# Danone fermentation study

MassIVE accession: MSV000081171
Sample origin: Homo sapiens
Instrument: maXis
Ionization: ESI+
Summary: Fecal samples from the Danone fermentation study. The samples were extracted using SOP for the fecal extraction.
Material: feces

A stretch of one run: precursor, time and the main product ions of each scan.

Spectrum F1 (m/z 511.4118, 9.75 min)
mass: 90.974, 135.003, 151.156, 227.140, 228.144, 240.276, 243.938, 307.237, 504.657, 508.503, 508.585, 509.263, 509.592, 511.412
I: 2, 1, 2, 19, 3, 1, 2, 2, 1, 1, 3, 2, 2, 100

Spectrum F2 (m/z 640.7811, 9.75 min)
mass: 157.121, 186.124, 247.830, 359.218, 389.250, 438.291, 447.296, 467.304, 621.423, 637.438, 638.095, 638.425, 638.759, 639.097
I: 22, 26, 31, 23, 21, 38, 25, 23, 25, 22, 88, 100, 58, 42

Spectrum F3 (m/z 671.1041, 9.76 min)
mass: 226.947, 385.233, 386.239, 389.230, 602.520, 647.770, 648.107, 648.444, 648.775, 649.107, 649.453, 667.471, 669.431, 669.506
I: 5, 22, 5, 6, 4, 6, 99, 100, 51, 28, 10, 4, 18, 37

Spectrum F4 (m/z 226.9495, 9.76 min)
mass: 83.084, 90.976, 97.104, 99.107, 101.113, 143.031, 144.099, 158.935, 158.962, 159.965, 184.209, 185.208
I: 2, 100, 2, 2, 3, 2, 2, 1, 33, 3, 2, 1

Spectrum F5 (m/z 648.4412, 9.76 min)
mass: 215.143, 247.830, 305.868, 337.103, 438.290, 447.291, 563.381, 621.417, 645.508, 646.461, 646.785, 648.442
I: 1, 1, 1, 2, 1, 1, 1, 1, 1, 1, 1, 100

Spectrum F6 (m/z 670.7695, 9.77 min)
mass: 226.949, 362.925, 365.132, 385.235, 389.229, 647.763, 648.107, 648.444, 648.778, 649.110, 649.451, 667.107, 667.463, 668.495
I: 4, 3, 3, 10, 4, 3, 88, 100, 69, 25, 10, 3, 6, 3

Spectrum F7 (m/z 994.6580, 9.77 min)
mass: 337.111, 959.640, 960.143, 960.663, 961.165, 961.280, 961.672, 962.167, 962.687, 963.166, 990.632, 990.691, 991.667, 994.658
I: 5, 11, 10, 99, 100, 3, 57, 30, 8, 4, 5, 4, 4, 9

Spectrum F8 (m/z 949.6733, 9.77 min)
mass: 87.042, 157.124, 175.135, 233.172, 244.165, 291.219, 679.459, 737.493, 923.146, 945.644, 946.145, 946.656, 947.139, 947.667
I: 12, 11, 15, 15, 12, 10, 13, 13, 15, 100, 89, 58, 15, 16

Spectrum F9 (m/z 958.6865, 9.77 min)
mass: 387.232, 447.295, 505.331, 563.375, 621.423, 679.456, 737.498, 795.553, 853.594, 911.620, 937.144, 955.694, 957.161, 958.690
I: 26, 32, 29, 45, 40, 21, 24, 36, 19, 24, 24, 20, 18, 100

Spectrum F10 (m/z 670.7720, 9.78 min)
mass: 226.952, 385.235, 647.431, 647.770, 648.022, 648.109, 648.443, 648.776, 649.110, 649.446, 649.777, 667.462, 667.787, 668.460
I: 3, 7, 4, 3, 3, 85, 100, 62, 27, 9, 4, 6, 5, 3

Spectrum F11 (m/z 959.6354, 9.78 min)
mass: 186.125, 447.291, 563.378, 619.396, 621.418, 679.453, 737.500, 795.546, 853.573, 911.625, 936.638, 937.140, 957.670, 959.642
I: 7, 6, 10, 6, 12, 10, 13, 7, 7, 7, 9, 9, 8, 100

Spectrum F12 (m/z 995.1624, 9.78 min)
mass: 226.953, 337.105, 959.672, 960.141, 960.668, 961.164, 961.327, 961.671, 962.169, 962.687, 990.683, 991.188, 991.684, 995.164
I: 3, 4, 8, 8, 100, 100, 3, 52, 18, 9, 3, 3, 4, 3

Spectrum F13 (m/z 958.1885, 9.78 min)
mass: 389.252, 447.301, 505.330, 621.420, 679.457, 737.499, 738.514, 795.540, 853.588, 936.638, 937.141, 937.643, 955.721, 958.184
I: 21, 18, 20, 21, 26, 28, 19, 21, 18, 25, 30, 30, 18, 100

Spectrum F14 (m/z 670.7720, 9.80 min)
mass: 226.953, 385.235, 386.240, 648.109, 648.443, 648.778, 649.113, 649.449, 667.126, 667.460, 667.548, 667.797, 668.131, 668.447
I: 4, 28, 9, 79, 100, 64, 27, 11, 6, 16, 4, 10, 9, 4

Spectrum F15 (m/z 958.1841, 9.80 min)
mass: 87.043, 389.256, 447.293, 505.335, 563.377, 621.419, 679.463, 737.502, 795.545, 936.645, 937.151, 937.641, 955.685, 958.193
I: 17, 18, 35, 22, 25, 51, 31, 41, 38, 30, 41, 28, 22, 100

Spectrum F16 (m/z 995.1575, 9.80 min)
mass: 226.954, 337.107, 959.644, 960.146, 960.581, 960.668, 961.168, 961.670, 962.110, 962.177, 962.681, 990.673, 990.724, 991.758
I: 8, 9, 9, 7, 5, 100, 90, 52, 5, 25, 9, 5, 6, 4

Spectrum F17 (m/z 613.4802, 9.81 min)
mass: 301.177, 302.190, 319.189, 326.204, 327.187, 329.206, 333.204, 334.213, 406.897, 610.488, 611.397, 611.457, 611.880, 613.474
I: 45, 7, 13, 7, 8, 23, 32, 13, 13, 8, 32, 15, 31, 100

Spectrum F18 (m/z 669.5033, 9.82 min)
mass: 226.951, 365.140, 385.234, 386.239, 648.106, 648.445, 648.780, 649.113, 649.458, 666.785, 667.123, 667.460, 667.790, 669.505
I: 12, 11, 50, 14, 95, 100, 37, 23, 12, 28, 35, 41, 69, 73

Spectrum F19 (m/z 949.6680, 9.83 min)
mass: 101.096, 117.091, 175.133, 215.142, 244.169, 273.188, 563.378, 621.416, 679.458, 737.503, 911.630, 945.655, 946.153, 946.673
I: 37, 55, 44, 37, 53, 100, 35, 50, 41, 50, 34, 71, 34, 39

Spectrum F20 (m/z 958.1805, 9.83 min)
mass: 87.044, 505.336, 506.336, 563.379, 621.414, 679.460, 737.501, 795.539, 936.638, 937.143, 937.641, 938.140, 955.662, 958.188
I: 22, 34, 24, 28, 27, 36, 24, 32, 74, 65, 31, 30, 26, 100

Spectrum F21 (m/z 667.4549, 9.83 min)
mass: 158.964, 215.145, 226.951, 311.294, 362.936, 385.236, 386.240, 499.372, 647.995, 648.111, 648.446, 648.772, 665.537, 667.456
I: 11, 9, 20, 12, 15, 59, 10, 8, 8, 52, 77, 54, 15, 100

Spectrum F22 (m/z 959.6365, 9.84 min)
mass: 87.046, 563.376, 621.427, 677.448, 679.455, 737.501, 795.539, 936.645, 937.140, 937.632, 938.142, 957.156, 957.663, 959.640
I: 2, 4, 2, 2, 4, 3, 4, 6, 7, 5, 2, 6, 7, 100

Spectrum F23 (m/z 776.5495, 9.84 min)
mass: 99.079, 117.091, 157.128, 226.947, 267.178, 409.268, 438.788, 447.291, 467.311, 525.352, 525.855, 583.396, 621.419, 773.555
I: 65, 57, 64, 59, 64, 59, 68, 84, 100, 57, 54, 57, 55, 89

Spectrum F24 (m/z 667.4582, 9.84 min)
mass: 158.967, 226.949, 385.231, 467.795, 647.426, 648.101, 648.444, 648.787, 649.106, 649.448, 664.450, 665.489, 665.532, 667.455
I: 12, 14, 17, 5, 6, 24, 34, 12, 10, 6, 4, 12, 11, 100

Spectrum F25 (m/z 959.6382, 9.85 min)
mass: 389.250, 505.330, 621.415, 679.453, 737.500, 738.502, 795.546, 853.590, 936.634, 937.144, 937.668, 957.154, 957.659, 959.641
I: 4, 3, 3, 3, 3, 3, 3, 3, 11, 8, 3, 3, 5, 100

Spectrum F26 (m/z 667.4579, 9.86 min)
mass: 226.952, 309.290, 325.214, 385.232, 499.375, 505.331, 563.380, 648.107, 648.443, 648.775, 649.088, 665.470, 665.565, 667.457
I: 4, 4, 4, 7, 6, 4, 5, 19, 23, 11, 4, 5, 5, 100

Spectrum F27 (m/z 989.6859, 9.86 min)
mass: 226.948, 503.320, 838.634, 925.610, 959.630, 960.138, 960.659, 961.170, 961.671, 986.199, 987.214, 987.666, 988.157, 989.687
I: 4, 4, 3, 3, 5, 8, 25, 16, 5, 4, 4, 8, 5, 100

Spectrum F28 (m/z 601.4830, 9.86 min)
mass: 146.103, 158.964, 222.121, 226.948, 261.143, 303.838, 333.199, 338.109, 343.223, 365.104, 365.136, 573.310, 599.475, 601.478
I: 6, 21, 6, 25, 83, 7, 9, 12, 17, 7, 7, 9, 30, 100

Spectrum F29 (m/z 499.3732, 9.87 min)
mass: 90.977, 111.105, 133.023, 135.118, 151.033, 158.961, 226.874, 226.949, 261.074, 362.927, 365.138, 411.327, 496.340, 499.374
I: 10, 1, 22, 2, 3, 7, 2, 25, 2, 4, 2, 5, 3, 100

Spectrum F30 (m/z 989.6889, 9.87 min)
mass: 795.555, 959.643, 960.150, 960.671, 961.165, 961.566, 961.671, 962.159, 985.680, 985.737, 986.694, 987.418, 987.714, 989.688
I: 2, 5, 6, 15, 13, 3, 5, 2, 7, 2, 4, 2, 8, 100

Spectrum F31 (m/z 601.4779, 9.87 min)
mass: 101.067, 158.965, 226.950, 261.147, 262.153, 303.222, 343.221, 362.927, 365.135, 430.917, 598.494, 599.461, 599.510, 601.481
I: 8, 14, 65, 38, 13, 8, 31, 10, 17, 9, 14, 32, 11, 100

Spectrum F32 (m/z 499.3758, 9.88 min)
mass: 90.976, 101.073, 133.024, 134.027, 151.033, 158.966, 226.950, 227.958, 362.926, 411.327, 430.912, 497.273, 497.320, 499.375
I: 8, 1, 22, 2, 1, 6, 28, 2, 7, 6, 2, 1, 1, 100

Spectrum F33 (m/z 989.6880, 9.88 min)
mass: 226.952, 737.499, 795.542, 959.525, 959.641, 960.147, 960.667, 961.169, 961.686, 985.664, 986.718, 987.197, 987.704, 989.686
I: 2, 2, 2, 2, 5, 5, 5, 11, 2, 3, 4, 4, 6, 100

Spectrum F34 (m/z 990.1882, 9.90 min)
mass: 226.949, 959.642, 960.126, 960.658, 961.182, 961.666, 962.167, 986.695, 987.210, 987.718, 988.207, 988.583, 988.676, 990.191
I: 2, 3, 3, 7, 5, 3, 2, 2, 4, 6, 2, 2, 33, 100

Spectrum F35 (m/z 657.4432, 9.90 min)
mass: 81.031, 247.831, 273.180, 345.239, 373.241, 387.236, 437.279, 467.316, 587.523, 654.426, 654.526, 655.425, 655.506, 657.443
I: 11, 9, 6, 6, 15, 6, 6, 5, 5, 6, 7, 8, 15, 100

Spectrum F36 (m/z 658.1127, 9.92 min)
mass: 101.098, 117.090, 226.954, 247.826, 249.112, 267.175, 373.232, 380.249, 387.243, 409.267, 642.445, 654.515, 655.504, 658.105
I: 11, 11, 14, 14, 12, 12, 23, 10, 11, 14, 10, 15, 21, 100

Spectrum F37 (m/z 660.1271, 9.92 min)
mass: 81.031, 117.091, 248.163, 345.245, 373.240, 409.262, 496.327, 657.362, 657.438, 657.517, 657.778, 658.109, 658.445, 658.516
I: 5, 6, 5, 9, 9, 5, 6, 5, 65, 23, 100, 52, 32, 10

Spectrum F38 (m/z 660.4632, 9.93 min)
mass: 115.079, 228.817, 247.832, 313.200, 345.237, 438.288, 467.310, 496.333, 657.441, 657.521, 657.775, 658.114, 658.452, 658.543
I: 8, 11, 9, 9, 9, 11, 8, 10, 96, 21, 100, 75, 29, 9

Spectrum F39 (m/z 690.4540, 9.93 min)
mass: 403.244, 404.245, 666.782, 667.115, 667.458, 667.794, 668.129, 668.399, 668.452, 668.793, 687.446, 687.523, 688.525, 690.461
I: 45, 9, 7, 21, 83, 100, 73, 5, 31, 9, 8, 41, 20, 9

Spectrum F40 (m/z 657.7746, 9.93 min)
mass: 81.031, 117.090, 157.104, 248.164, 345.240, 408.261, 438.792, 447.293, 467.303, 467.818, 586.516, 654.526, 655.488, 657.776
I: 8, 15, 6, 8, 7, 7, 7, 10, 7, 7, 6, 16, 11, 100

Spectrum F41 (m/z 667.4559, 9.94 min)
mass: 175.134, 215.147, 226.952, 244.166, 362.929, 387.249, 438.288, 505.337, 563.372, 648.104, 665.478, 665.539, 665.805, 667.457
I: 1, 1, 1, 1, 1, 2, 1, 1, 1, 1, 1, 1, 1, 100

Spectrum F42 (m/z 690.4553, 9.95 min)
mass: 403.246, 404.254, 666.774, 667.114, 667.456, 667.679, 667.792, 668.127, 668.464, 668.793, 686.800, 687.458, 687.519, 688.518
I: 23, 10, 15, 15, 78, 5, 100, 56, 31, 11, 6, 9, 18, 16

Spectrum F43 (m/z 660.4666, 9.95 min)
mass: 117.092, 186.124, 247.828, 267.177, 351.224, 361.236, 438.291, 657.441, 657.508, 657.536, 657.778, 658.108, 658.450, 660.473
I: 14, 10, 9, 15, 16, 17, 11, 100, 11, 12, 90, 69, 23, 13

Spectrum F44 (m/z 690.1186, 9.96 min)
mass: 403.248, 404.253, 666.781, 667.111, 667.457, 667.794, 668.126, 668.459, 668.797, 686.510, 686.795, 687.142, 687.520, 688.525
I: 11, 5, 14, 6, 92, 100, 65, 35, 13, 4, 4, 3, 21, 10

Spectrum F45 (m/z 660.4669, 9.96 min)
mass: 81.032, 117.091, 244.167, 247.830, 267.175, 361.232, 389.254, 447.292, 657.441, 657.499, 657.773, 658.114, 658.446, 658.768
I: 15, 21, 13, 13, 16, 13, 13, 21, 100, 15, 84, 45, 48, 13

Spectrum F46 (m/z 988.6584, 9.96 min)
mass: 117.091, 226.952, 389.257, 563.374, 621.413, 680.461, 737.514, 795.543, 965.663, 967.167, 985.698, 986.208, 986.692, 988.670
I: 4, 7, 3, 6, 5, 4, 4, 5, 4, 4, 5, 7, 4, 100

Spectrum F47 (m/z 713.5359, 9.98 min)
mass: 90.977, 401.230, 402.234, 667.460, 667.789, 668.126, 686.134, 710.477, 710.817, 711.137, 711.470, 711.536, 711.815, 713.533
I: 7, 100, 28, 20, 17, 14, 6, 10, 12, 23, 7, 17, 7, 73

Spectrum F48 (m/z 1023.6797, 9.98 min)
mass: 226.957, 365.137, 681.507, 988.660, 989.034, 989.180, 989.687, 990.076, 990.194, 990.691, 991.205, 991.698, 992.176, 1023.673
I: 5, 8, 3, 20, 6, 8, 100, 6, 85, 52, 20, 11, 6, 8

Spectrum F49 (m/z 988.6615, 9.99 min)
mass: 226.949, 387.235, 621.424, 679.453, 737.501, 795.545, 853.580, 936.628, 965.665, 966.172, 966.653, 986.196, 986.696, 988.663
I: 4, 3, 5, 5, 4, 6, 6, 3, 6, 8, 4, 5, 7, 100

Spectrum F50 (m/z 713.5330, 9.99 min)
mass: 401.229, 402.234, 403.241, 667.467, 667.793, 668.113, 668.455, 710.011, 710.128, 710.813, 711.147, 711.486, 711.804, 713.531
I: 94, 19, 17, 52, 49, 14, 23, 15, 15, 49, 33, 35, 13, 100

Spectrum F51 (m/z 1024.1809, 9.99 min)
mass: 226.950, 362.926, 365.131, 988.655, 989.155, 989.683, 990.098, 990.190, 990.691, 991.189, 991.700, 992.193, 1020.684, 1024.185
I: 8, 5, 8, 23, 24, 100, 7, 79, 67, 17, 14, 6, 4, 7

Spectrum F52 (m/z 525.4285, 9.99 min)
mass: 90.975, 101.074, 227.141, 233.071, 242.191, 252.876, 325.155, 359.195, 408.090, 415.217, 501.724, 522.595, 523.600, 525.427
I: 8, 9, 14, 6, 7, 7, 6, 6, 7, 7, 6, 100, 44, 89

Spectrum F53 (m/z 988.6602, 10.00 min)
mass: 87.045, 157.102, 226.951, 447.292, 679.463, 737.504, 795.541, 853.598, 854.595, 965.668, 966.154, 986.185, 986.687, 988.667
I: 8, 4, 4, 3, 4, 4, 4, 4, 4, 8, 10, 4, 7, 100

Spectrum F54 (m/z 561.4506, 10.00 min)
mass: 158.962, 195.039, 226.951, 237.119, 249.144, 250.148, 327.350, 457.278, 515.317, 559.326, 559.375, 559.463, 559.521, 561.448
I: 14, 8, 23, 7, 97, 14, 9, 8, 14, 13, 61, 17, 47, 100

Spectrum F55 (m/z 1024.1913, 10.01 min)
mass: 365.139, 965.654, 966.157, 988.660, 989.169, 989.688, 990.191, 990.593, 990.695, 991.195, 991.675, 992.212, 1021.712, 1024.184
I: 9, 3, 5, 14, 23, 82, 100, 4, 57, 25, 7, 3, 4, 5

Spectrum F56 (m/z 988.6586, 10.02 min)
mass: 226.954, 447.286, 621.416, 679.450, 737.509, 795.547, 853.584, 965.664, 966.154, 966.656, 967.163, 986.188, 986.678, 988.662
I: 3, 3, 4, 3, 5, 4, 5, 4, 5, 4, 3, 7, 5, 100

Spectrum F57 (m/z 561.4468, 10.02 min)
mass: 90.978, 158.967, 195.036, 217.116, 226.946, 249.144, 250.146, 282.282, 298.348, 559.379, 559.468, 559.514, 559.863, 561.448
I: 10, 6, 6, 6, 12, 92, 13, 6, 6, 42, 12, 65, 9, 100

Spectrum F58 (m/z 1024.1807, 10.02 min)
mass: 226.950, 365.124, 988.666, 989.092, 989.164, 989.685, 990.192, 990.687, 991.109, 991.189, 991.693, 1019.706, 1020.698, 1024.178
I: 5, 4, 22, 4, 23, 100, 93, 49, 3, 20, 14, 6, 4, 7

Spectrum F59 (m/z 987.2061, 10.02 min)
mass: 197.116, 506.340, 563.375, 679.471, 737.502, 795.540, 796.534, 853.589, 965.665, 966.151, 966.663, 967.179, 969.659, 987.199
I: 22, 22, 21, 21, 24, 27, 23, 22, 40, 40, 24, 18, 18, 100

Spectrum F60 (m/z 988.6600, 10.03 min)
mass: 226.950, 505.337, 563.371, 621.419, 679.461, 737.514, 795.544, 911.627, 965.649, 966.161, 966.663, 986.187, 986.690, 988.664
I: 3, 3, 3, 4, 4, 4, 5, 3, 6, 9, 5, 6, 9, 100
